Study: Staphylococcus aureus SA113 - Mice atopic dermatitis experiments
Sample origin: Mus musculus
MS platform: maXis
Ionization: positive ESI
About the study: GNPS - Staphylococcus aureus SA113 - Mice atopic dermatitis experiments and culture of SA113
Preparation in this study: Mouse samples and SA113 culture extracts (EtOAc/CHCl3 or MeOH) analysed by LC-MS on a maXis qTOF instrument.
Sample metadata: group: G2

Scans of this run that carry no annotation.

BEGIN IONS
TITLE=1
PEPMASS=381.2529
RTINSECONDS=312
111.077 4
183.106 3
219.133 7
249.150 3
251.195 3
273.188 3
317.221 3
335.215 3
364.204 4
364.298 4
370.677 3
379.162 6
379.222 6
381.258 100
END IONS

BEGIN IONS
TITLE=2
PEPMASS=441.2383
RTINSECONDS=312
123.078 31
167.074 22
180.146 14
191.182 15
251.167 15
271.147 13
275.184 13
289.142 14
294.092 14
301.206 21
399.162 14
405.233 14
439.228 27
441.243 100
END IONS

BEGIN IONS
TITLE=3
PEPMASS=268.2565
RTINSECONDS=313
93.065 32
109.101 26
129.077 23
141.129 39
153.989 16
203.108 25
210.111 54
221.044 21
223.129 21
238.207 17
238.255 100
239.123 18
249.142 16
250.251 49
END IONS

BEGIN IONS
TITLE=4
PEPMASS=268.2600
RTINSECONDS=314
79.060 8
97.098 4
121.099 5
125.096 5
151.109 4
161.119 2
189.080 4
212.241 4
222.141 4
225.118 7
238.249 28
248.231 3
251.192 5
268.261 100
END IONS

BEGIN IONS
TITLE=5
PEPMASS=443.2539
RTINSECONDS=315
125.096 29
171.093 17
186.186 17
211.133 23
217.147 22
218.144 19
227.123 32
271.092 22
353.262 17
379.091 16
405.262 29
426.337 16
441.247 20
443.260 100
END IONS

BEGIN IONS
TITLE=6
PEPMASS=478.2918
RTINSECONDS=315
99.042 19
119.081 22
189.110 16
213.130 24
227.127 23
235.160 15
245.134 100
273.166 76
319.203 15
397.217 31
415.230 28
443.263 100
444.271 30
461.274 19
END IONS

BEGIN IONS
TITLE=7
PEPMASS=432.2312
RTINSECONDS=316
108.087 18
119.085 68
120.090 13
135.080 33
147.072 11
244.118 11
259.091 12
281.136 17
282.143 15
295.113 13
412.996 10
415.212 100
415.269 12
416.216 36
END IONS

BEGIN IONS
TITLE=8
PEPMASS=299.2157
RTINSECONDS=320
95.085 10
110.102 9
125.094 10
136.126 8
137.094 11
163.112 9
185.122 8
257.286 12
259.167 11
263.196 17
270.148 10
271.151 8
281.212 100
282.219 17
END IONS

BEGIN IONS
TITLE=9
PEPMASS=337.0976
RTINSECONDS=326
140.117 29
167.071 28
177.093 23
193.033 19
207.098 22
235.119 20
246.139 34
248.081 12
269.112 22
273.187 41
301.146 13
327.156 23
335.217 100
335.302 14
END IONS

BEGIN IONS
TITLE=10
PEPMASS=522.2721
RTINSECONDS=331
85.068 4
166.170 5
235.139 4
260.052 6
289.169 4
291.201 7
335.170 4
337.107 12
337.273 100
338.272 29
339.273 5
350.267 6
504.281 5
519.341 7
END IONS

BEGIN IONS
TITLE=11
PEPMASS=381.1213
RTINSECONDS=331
97.063 18
150.099 16
165.090 17
221.156 22
259.213 16
291.194 46
308.255 15
319.151 22
335.177 23
337.170 15
338.220 18
365.230 54
379.201 16
379.247 100
END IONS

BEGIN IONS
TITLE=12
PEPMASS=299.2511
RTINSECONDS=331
99.080 6
111.117 11
135.114 5
191.176 5
193.159 5
239.235 8
252.268 6
257.246 7
263.237 6
264.266 6
279.243 6
281.211 7
282.279 100
283.288 9
END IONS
